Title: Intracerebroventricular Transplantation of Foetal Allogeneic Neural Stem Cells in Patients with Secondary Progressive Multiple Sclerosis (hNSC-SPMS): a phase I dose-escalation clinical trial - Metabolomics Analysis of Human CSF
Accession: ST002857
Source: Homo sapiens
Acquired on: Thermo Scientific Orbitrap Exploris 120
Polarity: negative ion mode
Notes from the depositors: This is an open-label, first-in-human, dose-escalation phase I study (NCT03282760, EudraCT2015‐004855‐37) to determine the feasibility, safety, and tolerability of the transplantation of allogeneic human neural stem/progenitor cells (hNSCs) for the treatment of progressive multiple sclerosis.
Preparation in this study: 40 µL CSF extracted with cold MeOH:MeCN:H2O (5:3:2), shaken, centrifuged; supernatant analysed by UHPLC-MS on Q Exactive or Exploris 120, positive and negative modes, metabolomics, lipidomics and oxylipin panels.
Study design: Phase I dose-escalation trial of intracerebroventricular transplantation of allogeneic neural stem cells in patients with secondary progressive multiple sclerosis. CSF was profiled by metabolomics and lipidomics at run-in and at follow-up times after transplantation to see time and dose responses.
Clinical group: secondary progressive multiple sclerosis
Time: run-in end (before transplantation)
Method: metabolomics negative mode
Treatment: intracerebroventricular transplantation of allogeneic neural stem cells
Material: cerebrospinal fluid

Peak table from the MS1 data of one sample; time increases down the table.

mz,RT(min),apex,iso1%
241.217,3.36,6.8e4,-
78.919,3.36,5.1e5,-
683.583,3.36,2.3e5,59
831.693,3.36,2.1e5,-
873.650,3.36,2.0e5,56
261.985,3.36,9.4e4,-
507.369,3.36,8.9e4,-
134.047,3.36,6.5e4,-
477.289,3.37,2.3e5,-
365.164,3.37,1.8e5,-
115.040,3.37,6.8e4,-
796.544,3.37,6.6e4,-
128.035,3.37,6.6e4,-
467.287,3.37,2.2e5,-
583.102,3.37,1.5e5,-
535.402,3.37,8.8e4,-
732.067,3.37,7.8e4,-
298.051,3.37,6.3e4,-
677.549,3.38,2.7e5,-
824.165,3.38,2.1e5,45
371.066,3.38,2.0e5,37
655.422,3.38,1.6e5,-
653.459,3.38,1.4e5,-
567.088,3.38,7.6e4,-
121.016,3.38,6.4e4,-
896.185,3.38,1.3e6,77
795.147,3.38,1.2e6,61
857.093,3.38,6.1e5,70
821.116,3.38,6.0e5,78
511.358,3.38,5.7e5,40
510.365,3.38,5.5e5,-
822.167,3.38,2.7e5,-
589.336,3.38,2.4e5,-
823.166,3.38,2.4e5,-
582.104,3.38,2.3e5,-
794.547,3.38,1.3e5,63
884.112,3.38,1.3e5,82
117.933,3.38,9.2e4,-
631.078,3.38,9.0e4,-
136.892,3.39,1.2e6,-
135.895,3.39,4.8e5,-
136.863,3.39,1.7e5,-
132.900,3.39,1.6e5,-
820.563,3.39,1.4e5,59
137.892,3.39,1.3e5,-
93.021,3.39,1.0e5,-
419.151,3.39,9.2e4,-
876.506,3.39,8.9e4,59
844.564,3.39,7.7e4,-
707.094,3.39,6.5e4,-
126.965,3.39,5.5e5,-
735.144,3.39,8.0e4,-
141.017,3.40,6.2e5,-
365.246,3.40,3.4e5,-
524.080,3.40,9.2e4,-
418.344,3.40,6.7e4,-
898.183,3.41,9.5e5,51
875.161,3.41,6.0e5,33
837.186,3.41,3.0e5,50
748.190,3.41,1.0e5,-
612.134,3.41,1.0e5,-
956.122,3.41,6.7e4,-
65.015,3.41,4.0e5,-
160.911,3.41,8.4e4,-
613.131,3.41,6.8e4,-
158.912,3.41,7.1e4,-
835.188,3.42,1.3e6,50
722.147,3.42,9.2e5,52
729.178,3.42,7.1e5,56
815.179,3.42,3.9e5,79
954.123,3.42,2.5e5,49
725.145,3.42,8.3e4,-
126.965,3.42,6.1e5,-
269.249,3.42,3.8e5,15
901.181,3.42,1.2e5,40
877.159,3.43,6.6e4,-
509.119,3.43,6.4e4,-
874.162,3.44,1.4e6,-
951.125,3.44,5.4e5,85
653.089,3.44,2.2e5,55
873.107,3.44,1.3e5,71
653.072,3.44,7.7e4,-
861.074,3.44,5.2e5,83
737.123,3.44,1.2e5,67
819.176,3.44,7.4e4,-
805.159,3.44,6.9e4,-
255.088,3.44,6.5e4,-
613.094,3.44,6.3e4,-
80.917,3.45,4.9e5,-
611.097,3.45,1.5e5,-
836.132,3.45,7.9e4,75
825.142,3.45,6.8e4,-
80.002,3.45,6.4e4,-
826.143,3.45,7.4e4,75
147.019,3.45,6.7e4,-
803.106,3.45,8.0e5,66
519.104,3.45,6.9e5,36
821.116,3.45,2.2e5,67
565.109,3.45,1.4e5,50
93.021,3.45,1.3e5,-
579.125,3.46,4.6e5,49
857.093,3.46,3.0e5,62
555.080,3.46,1.8e5,46
447.064,3.46,1.5e5,38
403.092,3.46,1.4e5,-
475.132,3.46,1.3e5,-
535.153,3.46,7.4e4,-
511.109,3.46,7.0e4,-
805.104,3.47,3.8e5,51
795.147,3.47,6.1e5,76
371.066,3.47,2.5e5,-
822.166,3.47,1.5e5,75
877.105,3.47,9.0e4,72
805.176,3.47,6.7e4,-
89.024,3.48,3.2e5,-
295.264,3.49,1.0e5,-
746.169,3.49,7.0e4,-
793.168,3.50,2.2e5,60
481.098,3.50,1.0e5,-
671.118,3.50,8.1e4,-
367.243,3.50,1.3e5,-
377.299,3.50,6.4e4,-
509.362,3.51,1.3e6,29
126.905,3.51,6.0e5,-
299.026,3.51,3.6e5,-
595.102,3.51,2.5e5,57
667.141,3.51,2.4e5,57
93.021,3.51,1.3e5,-
536.381,3.51,8.0e4,30
300.026,3.51,6.9e4,-
168.989,3.51,6.3e4,-
341.174,3.51,6.8e5,19
795.167,3.51,1.6e5,48
293.179,3.51,1.1e5,-
844.563,3.51,7.3e4,-
393.296,3.51,7.0e4,-
298.156,3.51,6.8e4,-
929.133,3.52,1.1e6,85
956.151,3.52,3.1e5,70
898.153,3.52,1.3e5,-
118.970,3.52,6.5e4,-
99.926,3.52,2.5e5,-
225.008,3.53,9.0e4,-
705.097,3.53,7.3e4,68
755.239,3.53,6.6e4,69
373.045,3.53,2.7e5,29
879.085,3.53,1.3e5,79
818.158,3.53,6.4e4,-
761.150,3.54,3.2e5,72
824.145,3.54,3.2e5,67
136.863,3.54,2.0e5,-
283.032,3.54,1.5e5,-
781.094,3.54,7.4e4,-
783.092,3.54,6.4e4,70
501.086,3.55,1.0e5,-
66.010,3.55,1.1e5,-
789.145,3.55,6.5e4,-
803.160,3.55,3.3e5,67
94.981,3.56,1.2e5,-
580.071,3.56,8.0e4,-
497.093,3.57,1.0e6,34
817.157,3.57,1.1e5,-
94.925,3.57,8.4e4,-
822.166,3.57,7.7e4,65
74.991,3.57,6.4e4,-
795.147,3.57,4.7e5,69
80.917,3.57,4.5e5,-
669.121,3.57,3.6e5,51
579.070,3.57,1.4e5,-
759.170,3.57,1.3e5,70
970.223,3.57,1.2e5,-
92.928,3.57,1.2e5,-
839.082,3.57,6.8e4,63
795.551,3.57,6.3e4,-
945.202,3.58,9.0e5,-
857.092,3.58,6.2e5,71
821.117,3.58,2.4e5,75
884.112,3.58,8.7e4,64
587.339,3.58,1.0e5,-
735.144,3.59,3.7e5,55
371.066,3.59,2.2e5,23
160.937,3.59,1.7e5,-
948.199,3.59,9.2e4,-
149.010,3.59,5.3e5,-
946.201,3.59,4.0e5,-
968.224,3.59,1.8e5,96
161.914,3.59,1.4e5,-
653.459,3.59,7.7e4,-
174.887,3.60,7.5e4,-
944.204,3.60,1.5e6,-
126.905,3.60,5.5e5,-
872.110,3.60,9.6e4,-
425.071,3.60,9.1e4,-
160.868,3.60,9.1e4,-
366.250,3.60,8.0e4,-
74.991,3.60,7.8e4,-
222.125,3.60,7.5e4,-
155.866,3.60,6.7e4,-
134.866,3.61,2.6e5,-
160.937,3.61,2.1e5,-
